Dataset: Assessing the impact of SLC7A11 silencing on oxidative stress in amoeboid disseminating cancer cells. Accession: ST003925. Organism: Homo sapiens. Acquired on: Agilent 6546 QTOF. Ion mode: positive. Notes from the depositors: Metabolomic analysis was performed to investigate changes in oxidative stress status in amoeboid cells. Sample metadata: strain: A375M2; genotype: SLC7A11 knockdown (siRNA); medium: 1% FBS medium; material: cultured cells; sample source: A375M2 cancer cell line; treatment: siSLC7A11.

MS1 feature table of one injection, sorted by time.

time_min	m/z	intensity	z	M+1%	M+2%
11.49	574.027	2.4e4	-	-	-
11.49	246.932	8.0e3	-	-	-
11.49	396.890	5.7e3	-	-	-
11.51	445.360	1.8e4	-	-	-
11.52	249.154	7.7e3	-	-	-
11.52	295.068	6.3e3	-	-	-
11.52	972.184	5.3e3	-	-	-
11.54	132.079	1.7e4	-	-	-
11.54	240.147	1.7e4	-	-	-
11.54	158.082	1.6e4	-	-	-
11.54	146.058	1.3e4	-	-	-
11.54	144.079	9.7e3	-	-	-
11.56	130.064	2.2e4	-	-	-
11.56	103.053	1.6e4	-	-	-
11.56	117.056	1.1e4	-	-	-
11.56	104.048	9.0e3	-	-	-
11.56	505.039	7.5e3	-	-	-
11.57	588.823	7.2e3	-	-	-
11.59	337.123	2.2e4	-	-	-
11.61	133.063	6.4e3	-	-	-
11.66	443.186	2.6e4	-	-	-
11.66	1073.110	1.1e4	-	-	-
11.66	1071.603	9.0e3	-	-	-
11.67	275.103	1.6e4	-	-	-
11.67	910.600	1.2e4	-	-	-
11.67	986.313	1.1e4	-	-	-
11.67	986.484	1.1e4	-	-	-
11.67	1073.278	1.0e4	-	-	-
11.67	910.522	1.0e4	-	-	-
11.67	1075.106	9.3e3	-	-	-
11.67	1074.860	9.2e3	-	-	-
11.67	1074.940	9.1e3	-	-	-
11.67	990.052	8.7e3	-	-	-
11.67	1002.715	8.5e3	-	-	-
11.67	1076.439	8.3e3	2	86	-
11.67	1073.445	8.1e3	-	-	-
11.67	986.397	8.0e3	-	-	-
11.67	990.142	7.6e3	2	105	-
11.67	986.655	7.4e3	-	-	-
11.67	1008.799	6.0e3	-	-	-
11.67	1174.837	5.9e3	-	-	-
11.69	1168.669	1.1e4	-	-	-
11.69	1071.359	1.1e4	-	-	-
11.69	912.297	9.7e3	-	-	-
11.69	988.148	9.4e3	-	-	-
11.69	993.707	8.8e3	-	-	-
11.69	1076.527	8.7e3	-	-	-
11.69	986.228	8.6e3	-	-	-
11.69	1071.521	8.6e3	-	-	-
11.69	910.672	8.5e3	-	-	-
11.69	1170.837	8.4e3	-	-	-
11.69	1168.485	8.1e3	-	-	-
11.69	1076.067	8.1e3	-	-	-
11.69	988.064	8.0e3	-	-	-
11.69	845.630	7.9e3	-	-	-
11.69	990.229	7.5e3	-	-	-
11.69	1078.610	7.1e3	-	-	-
11.69	1076.264	7.1e3	-	-	-
11.71	1073.196	8.5e3	3	111	-
11.71	910.442	8.4e3	-	-	-
11.71	1168.576	8.2e3	-	-	-
11.71	989.492	7.8e3	-	-	-
11.71	1168.764	7.7e3	-	-	-
11.71	1075.971	7.6e3	-	-	-
11.71	1075.699	7.3e3	-	-	-
11.71	1081.957	6.9e3	-	-	-
11.72	990.719	8.9e3	1	73	84
11.72	1075.017	8.6e3	-	-	-
11.72	1170.759	7.6e3	-	-	-
11.72	992.413	7.2e3	-	-	-
11.74	345.185	1.0e4	-	-	-
11.74	1071.279	1.0e4	3	114	-
11.74	1071.367	8.2e3	-	-	-
11.76	921.998	1.0e4	-	-	-
11.77	339.203	1.2e4	-	-	-
11.84	134.070	1.1e4	-	-	-
11.84	239.086	1.0e4	-	-	-
11.84	434.840	6.4e3	-	-	-
11.87	1120.266	2.0e4	3	102	-
11.87	186.056	1.7e4	-	-	-
11.87	1055.801	1.3e4	-	-	-
11.87	1133.580	1.1e4	-	-	-
11.87	933.825	8.8e3	-	-	-
11.87	1054.429	8.7e3	-	-	-
11.87	1202.335	8.1e3	-	-	-
11.87	1400.399	6.8e3	-	-	-
11.89	1121.721	2.6e4	-	-	-
11.89	1121.853	2.4e4	1	53	-
11.89	1120.121	2.3e4	-	-	-
11.89	1050.367	2.3e4	-	-	-
11.89	1050.244	2.2e4	-	-	-
11.89	1200.200	2.2e4	-	-	-
11.89	1051.611	2.1e4	-	-	-
11.89	1201.840	2.1e4	-	-	-
11.89	1053.111	2.0e4	1	49	-
11.89	1121.986	1.9e4	1	76	-
11.89	1200.126	1.8e4	-	-	-
11.89	1203.413	1.8e4	-	-	-
11.89	1123.313	1.8e4	-	-	-
11.89	1123.117	1.8e4	-	-	-
11.89	1052.924	1.7e4	-	-	-
11.89	1294.208	1.7e4	-	-	-
11.89	1122.056	1.6e4	1	72	-
11.89	988.521	1.4e4	-	-	-
11.89	989.810	1.3e4	-	-	-
11.89	1203.562	1.3e4	-	-	-
11.89	1200.701	1.3e4	-	-	-
11.89	1294.290	1.3e4	-	-	-
11.89	1294.376	1.3e4	-	-	-
11.89	990.112	1.3e4	1	82	-
11.89	1199.908	1.2e4	2	164	-
11.89	1122.119	1.2e4	-	-	-
11.89	1052.798	1.2e4	2	84	-
11.89	1203.627	1.2e4	1	79	-
11.89	1204.909	1.2e4	-	-	-
11.89	1202.195	1.2e4	-	-	-
11.89	1294.132	1.2e4	-	-	-
11.89	1136.044	1.2e4	-	-	-
11.89	1201.552	1.2e4	2	140	-
11.89	1133.515	1.2e4	-	-	-
11.89	990.050	1.2e4	-	-	-
11.89	989.753	1.2e4	-	-	-
11.89	1204.984	1.2e4	-	-	-
11.89	1122.190	1.1e4	-	-	-
11.89	1119.989	1.1e4	3	243	-
11.89	1294.443	1.1e4	-	-	-
11.89	1292.672	1.1e4	-	-	-
11.89	1200.223	1.1e4	3	154	-
11.89	991.284	1.1e4	-	-	-
11.89	1064.112	1.1e4	-	-	-
11.89	1205.129	1.0e4	-	-	-
11.89	1124.246	1.0e4	-	-	-
11.89	1126.181	1.0e4	-	-	-
11.89	1200.765	1.0e4	-	-	-
11.89	1053.363	1.0e4	1	84	-
11.89	1214.550	9.9e3	-	-	-
11.89	988.461	9.9e3	-	-	-
11.89	1203.695	9.8e3	-	-	-
11.89	1204.769	9.7e3	-	-	-
11.89	1134.915	9.5e3	-	-	-
11.89	1124.376	9.4e3	3	147	-
11.89	988.934	8.7e3	-	-	-
11.89	1052.119	8.2e3	-	-	-
11.89	990.868	8.2e3	-	-	-
11.89	989.866	8.0e3	-	-	-
11.89	1065.609	7.3e3	-	-	-
11.91	1200.273	2.5e4	-	-	-
11.91	1120.454	2.3e4	1	47	-
11.91	1121.651	2.3e4	1	33	-
11.91	1050.488	2.2e4	1	51	-
11.91	1050.303	2.2e4	-	-	-
11.91	1203.339	2.2e4	-	-	-
11.91	1201.771	2.2e4	-	-	-
11.91	1120.520	2.1e4	1	64	-
11.91	1203.273	2.0e4	-	-	-
11.91	1051.675	1.9e4	1	44	-
11.91	1201.913	1.9e4	-	-	-
11.91	1292.519	1.9e4	-	-	-
11.91	1292.597	1.9e4	-	-	-
11.91	1123.453	1.8e4	1	75	-
11.91	1123.185	1.8e4	1	56	-
11.91	1201.697	1.8e4	-	-	-
11.91	1051.860	1.8e4	-	-	-
11.91	1201.627	1.7e4	2	91	-
11.91	1121.586	1.7e4	3	144	-
11.91	1050.175	1.7e4	-	-	-
11.91	1053.046	1.7e4	-	-	-
11.91	1053.237	1.7e4	1	100	-
11.91	1051.809	1.6e4	-	-	-
11.91	1050.230	1.6e4	3	113	-
11.91	1203.485	1.6e4	1	46	-
11.91	1292.443	1.6e4	-	-	-
11.91	1200.056	1.6e4	2	105	-
11.91	1203.199	1.6e4	-	-	-
11.91	1120.053	1.6e4	3	156	-
11.91	1051.989	1.5e4	1	105	-
11.91	1051.925	1.5e4	-	-	-
11.91	1052.980	1.5e4	-	-	-
11.91	1050.117	1.5e4	2	75	-
11.91	1053.172	1.5e4	1	68	-
11.91	1050.614	1.4e4	-	-	-
11.91	1123.039	1.4e4	3	138	-
11.91	988.640	1.4e4	-	-	-
11.91	1124.646	1.3e4	-	-	-
11.91	1123.520	1.3e4	-	-	-
11.91	1122.919	1.3e4	3	142	-
11.91	989.933	1.3e4	-	-	-
11.91	1199.982	1.3e4	2	151	-
11.91	1054.610	1.3e4	-	-	-
11.91	1054.548	1.3e4	-	-	-
11.91	1054.302	1.2e4	-	-	-
11.91	1123.140	1.2e4	-	-	-
11.91	1050.689	1.2e4	-	-	-
11.91	1204.692	1.2e4	-	-	-
11.91	1201.485	1.1e4	2	174	-
11.91	1204.834	1.1e4	-	-	-
11.91	1205.059	1.1e4	-	-	-
11.91	990.987	1.1e4	-	-	-
11.91	1124.782	1.1e4	1	69	-
11.91	988.706	1.1e4	-	-	-
